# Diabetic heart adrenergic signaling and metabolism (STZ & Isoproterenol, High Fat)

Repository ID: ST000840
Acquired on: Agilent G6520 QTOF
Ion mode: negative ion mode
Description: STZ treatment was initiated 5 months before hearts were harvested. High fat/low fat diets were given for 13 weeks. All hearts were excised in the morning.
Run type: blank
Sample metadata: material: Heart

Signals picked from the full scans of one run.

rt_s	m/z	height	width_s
97	122.960	8.2e3	12
109	493.192	7.0e3	23
110	431.200	1.8e4	22
110	457.216	1.2e4	23
110	491.214	8.0e3	20
111	467.176	7.6e3	24
112	556.304	1.9e5	20
112	481.204	6.5e3	24
113	554.323	2.5e5	21
113	480.290	5.2e4	23
113	540.312	7.3e3	21
113	603.324	6.1e3	22
114	578.322	6.8e4	21
114	435.233	4.0e4	20
114	582.337	4.0e4	20
114	494.305	2.1e4	21
114	904.536	1.6e4	18
114	604.313	1.5e4	21
114	255.220	1.5e4	23
114	459.232	9.6e3	21
114	281.235	7.6e3	21
114	930.549	6.9e3	18
114	1025.598	6.3e3	21
115	433.218	2.8e4	21
115	504.289	1.5e4	23
115	928.536	9.4e3	19
115	1049.617	6.6e3	21
116	409.219	9.4e4	20
116	602.321	1.8e4	21
116	506.304	9.6e3	22
116	528.277	9.0e3	25
116	468.228	8.1e3	21
116	464.262	7.3e3	20
116	59.010	6.9e3	23
116	518.300	6.2e3	22
117	437.248	1.3e4	19
117	279.220	6.6e3	20
118	152.987	8.6e3	22
122	552.305	8.1e3	24
123	995.977	1.8e4	19
123	445.176	1.2e4	18
124	112.045	2.1e4	16
128	165.031	3.3e4	9
128	223.017	2.1e4	10
128	239.047	1.9e4	10
128	149.001	9.5e3	9
128	845.642	6.7e3	24
129	336.312	1.9e4	8
131	821.600	5.2e4	13
131	847.616	4.5e4	13
132	1017.188	2.7e5	9
132	1015.189	2.0e5	9
133	1165.219	1.5e4	12
133	1163.221	1.1e4	12
137	955.939	3.5e5	14
137	264.148	2.8e4	9
137	677.521	2.0e4	12
137	215.021	1.2e4	13
138	441.114	2.8e4	9
138	397.161	1.5e4	12
138	134.886	1.2e4	13
138	199.027	1.2e4	13
138	116.921	7.9e3	12
138	627.454	6.2e3	7
139	279.026	7.7e3	14
140	211.071	6.7e3	13
141	530.281	3.6e5	10
141	560.309	3.7e4	14
141	559.313	3.6e4	14
141	1025.598	2.1e4	12
141	1052.621	8.9e3	10
141	544.301	6.4e3	13
142	150.047	8.0e3	4
143	602.322	7.1e4	5
143	528.281	1.6e4	8
143	626.322	1.2e4	6
143	606.335	9.8e3	6
143	279.220	8.5e3	8
143	1097.636	7.8e3	6
143	1099.650	7.6e3	6
143	628.331	6.8e3	5
143	460.238	6.5e3	9
143	550.294	6.3e3	9
143	457.216	6.3e3	15
143	944.566	6.2e3	10
144	580.335	2.9e5	7
144	578.324	2.8e5	7
144	504.289	4.3e4	9
144	506.304	3.7e4	9
144	433.218	3.5e4	9
144	1073.638	2.0e4	7
144	930.550	1.5e4	10
144	459.232	1.2e4	12
144	538.328	1.1e4	8
144	281.235	7.6e3	9
145	554.325	1.3e6	8
145	556.308	3.5e5	9
145	480.290	2.1e5	9
145	409.219	1.5e5	11
145	435.233	7.3e4	10
145	1049.638	5.0e4	7
145	494.305	3.7e4	10
145	255.220	3.4e4	10
145	552.309	2.9e4	8
145	1075.652	2.2e4	7
145	464.266	1.5e4	11
145	283.251	1.2e4	11
145	152.987	1.2e4	11
145	566.348	1.2e4	9
145	468.230	1.1e4	13
145	1101.667	1.1e4	7
145	180.010	1.0e4	10
145	461.247	1.0e4	9
145	1103.683	9.0e3	7
145	423.235	7.1e3	9
145	518.301	6.5e3	9
145	608.367	6.3e3	8
145	942.551	6.2e3	9
146	582.354	6.1e5	8
146	584.340	1.3e5	10
146	508.320	8.2e4	10
146	1077.669	4.4e4	8
146	568.342	3.0e4	8
146	540.321	2.3e4	6
146	463.263	2.0e4	10
146	526.294	1.4e4	9
146	522.335	1.4e4	11
146	928.534	1.2e4	10
146	570.326	1.0e4	12
146	1105.700	9.8e3	8
146	479.281	9.3e3	11
146	561.312	9.2e3	14
146	956.564	7.4e3	7
147	437.249	7.3e4	11
147	904.536	3.4e4	10
147	1053.625	1.7e4	13
147	918.552	1.4e4	10
147	946.581	1.3e4	9
148	932.566	3.1e4	9
148	960.595	8.8e3	9
148	958.579	7.2e3	10
149	179.047	1.1e4	17
150	590.289	8.6e3	13
152	431.199	7.2e3	11
154	498.910	6.0e4	5
154	707.468	7.4e3	9
154	731.506	7.4e3	11
154	134.886	6.5e3	16
158	398.920	1.8e4	6
158	687.434	1.4e4	12
159	808.497	9.1e3	14
160	112.044	4.0e4	26
160	832.530	1.3e4	14
161	279.026	1.9e4	32
161	243.050	9.4e3	34
161	856.528	7.8e3	22
161	489.257	7.5e3	7
168	421.210	1.1e6	7
168	473.263	2.7e4	7
168	479.166	1.1e4	7
168	865.410	7.6e3	6
168	250.132	7.0e3	7
170	368.960	5.5e4	7
170	524.257	4.4e4	10
170	368.883	8.6e3	6
170	412.949	8.0e3	7
170	366.884	7.6e3	6
171	526.272	1.4e4	10
172	500.258	9.3e4	10
173	293.166	1.8e4	7
173	462.280	1.4e4	10
174	709.479	1.8e4	18
174	498.242	7.8e3	12
174	279.219	7.5e3	12
175	476.259	1.5e5	12
175	478.274	9.3e4	11
175	733.523	2.9e4	16
175	436.265	2.2e4	11
175	588.417	1.2e4	16
175	659.489	6.1e3	17
176	464.295	2.2e4	13
176	279.150	9.0e3	6
176	536.225	6.6e3	13
177	534.217	7.3e3	13
178	480.290	1.0e5	13
179	452.260	6.7e4	13
179	265.135	3.6e4	7
179	735.499	3.2e4	31
180	240.967	3.9e4	6
180	759.538	3.3e4	27
180	161.013	1.1e4	6
180	685.503	7.1e3	31
181	614.432	1.7e4	25
182	761.524	1.4e4	29
182	248.890	1.3e4	6
183	244.896	4.1e4	6
183	325.170	3.1e4	8
184	179.048	1.9e4	17
186	465.287	1.1e5	9
186	541.282	5.3e4	9
